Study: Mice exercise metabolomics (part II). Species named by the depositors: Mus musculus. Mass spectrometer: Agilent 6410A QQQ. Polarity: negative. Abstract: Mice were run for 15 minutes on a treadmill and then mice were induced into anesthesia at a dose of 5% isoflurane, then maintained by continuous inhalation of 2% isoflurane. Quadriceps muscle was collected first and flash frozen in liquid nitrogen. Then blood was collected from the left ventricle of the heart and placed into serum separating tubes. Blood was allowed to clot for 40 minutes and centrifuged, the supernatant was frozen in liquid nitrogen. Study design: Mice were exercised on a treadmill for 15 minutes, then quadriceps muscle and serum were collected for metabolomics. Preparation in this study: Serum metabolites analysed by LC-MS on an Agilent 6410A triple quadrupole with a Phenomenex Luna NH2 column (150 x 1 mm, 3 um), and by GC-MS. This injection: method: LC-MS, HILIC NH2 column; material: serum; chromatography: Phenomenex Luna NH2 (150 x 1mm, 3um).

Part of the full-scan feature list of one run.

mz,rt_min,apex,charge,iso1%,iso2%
174.958,31.02,9.1e2,-,-,-
190.018,31.02,8.5e2,-,-,-
331.921,31.02,6.7e2,-,-,-
275.113,31.04,7.0e2,-,-,-
274.057,31.06,1.0e3,-,-,-
180.994,31.06,7.2e2,-,-,-
263.056,31.07,1.3e3,-,-,-
256.237,31.11,1.1e3,-,-,-
185.158,31.11,6.7e2,-,-,-
199.806,31.12,1.2e3,-,-,-
968.001,31.12,7.9e2,-,-,-
276.937,31.12,7.4e2,-,-,-
130.994,31.14,6.7e2,-,-,-
171.140,31.16,1.6e3,-,-,-
280.986,31.17,1.1e3,-,-,-
310.904,31.17,9.7e2,-,-,-
259.924,31.17,8.4e2,-,-,-
271.091,31.21,9.2e2,-,-,-
227.204,31.22,1.3e3,-,-,-
311.911,31.22,9.6e2,-,-,-
271.161,31.22,9.6e2,-,-,-
332.916,31.22,8.4e2,-,-,-
211.067,31.24,6.9e2,-,-,-
289.910,31.26,7.2e2,-,-,-
144.069,31.26,6.8e2,-,-,-
211.933,31.27,6.7e2,-,-,-
272.885,31.29,1.7e3,-,-,-
174.060,31.29,7.2e2,-,-,-
1033.988,31.29,6.5e2,-,-,-
171.142,31.31,1.9e3,-,-,-
143.111,31.31,1.7e3,-,-,-
274.055,31.31,1.2e3,-,-,-
235.184,31.31,1.2e3,-,-,-
997.014,31.31,1.1e3,-,-,-
177.042,31.31,9.6e2,-,-,-
435.084,31.31,7.9e2,-,-,-
364.889,31.32,8.4e2,-,-,-
275.109,31.32,7.1e2,-,-,-
366.889,31.32,6.9e2,-,-,-
356.994,31.32,6.8e2,-,-,-
263.061,31.34,1.0e3,-,-,-
173.963,31.34,8.7e2,-,-,-
334.152,31.34,6.6e2,-,-,-
230.990,31.36,8.2e2,-,-,-
214.916,31.37,1.2e3,-,-,-
345.091,31.37,8.6e2,-,-,-
280.989,31.37,6.7e2,-,-,-
259.926,31.39,6.6e2,-,-,-
176.048,31.41,2.2e3,-,-,-
265.150,31.41,1.3e3,-,-,-
330.979,31.41,9.3e2,-,-,-
256.240,31.42,1.2e3,-,-,-
287.913,31.44,1.5e3,-,-,-
129.098,31.46,8.2e2,-,-,-
241.223,31.46,6.8e2,-,-,-
310.908,31.46,6.6e2,-,-,-
329.093,31.47,7.5e2,-,-,-
235.184,31.49,1.4e3,-,-,-
208.077,31.51,1.6e3,-,-,-
271.088,31.51,9.1e2,-,-,-
311.916,31.51,9.1e2,-,-,-
275.109,31.51,7.5e2,-,-,-
234.004,31.56,8.0e2,-,-,-
195.907,31.56,7.6e2,-,-,-
195.036,31.57,8.7e2,-,-,-
136.939,31.61,1.6e3,-,-,-
248.049,31.61,1.2e3,-,-,-
332.919,31.61,8.3e2,-,-,-
136.894,31.61,8.1e2,-,-,-
329.098,31.61,6.8e2,-,-,-
292.892,31.62,8.7e2,-,-,-
257.930,31.64,7.8e2,-,-,-
380.975,31.64,6.8e2,-,-,-
250.044,31.64,6.7e2,-,-,-
230.988,31.66,9.1e2,-,-,-
364.892,31.67,9.6e2,-,-,-
396.866,31.67,9.4e2,-,-,-
332.918,31.67,8.1e2,-,-,-
209.069,31.69,9.5e2,-,-,-
196.907,31.69,8.9e2,-,-,-
284.268,31.69,7.5e2,-,-,-
211.066,31.69,6.9e2,-,-,-
325.023,31.71,1.7e3,-,-,-
195.813,31.72,1.9e3,-,-,-
274.055,31.72,1.1e3,-,-,-
287.915,31.76,1.5e3,-,-,-
274.884,31.76,6.7e2,-,-,-
417.075,31.77,1.2e3,-,-,-
199.808,31.77,1.2e3,-,-,-
174.957,31.77,1.2e3,-,-,-
364.890,31.77,1.1e3,-,-,-
257.927,31.77,1.0e3,-,-,-
311.912,31.77,7.8e2,-,-,-
233.927,31.79,2.1e3,-,-,-
366.888,31.79,8.3e2,-,-,-
271.159,31.81,9.8e2,-,-,-
214.919,31.82,7.1e2,-,-,-
130.996,31.86,1.1e3,-,-,-
331.098,31.86,7.1e2,-,-,-
195.035,31.86,6.6e2,-,-,-
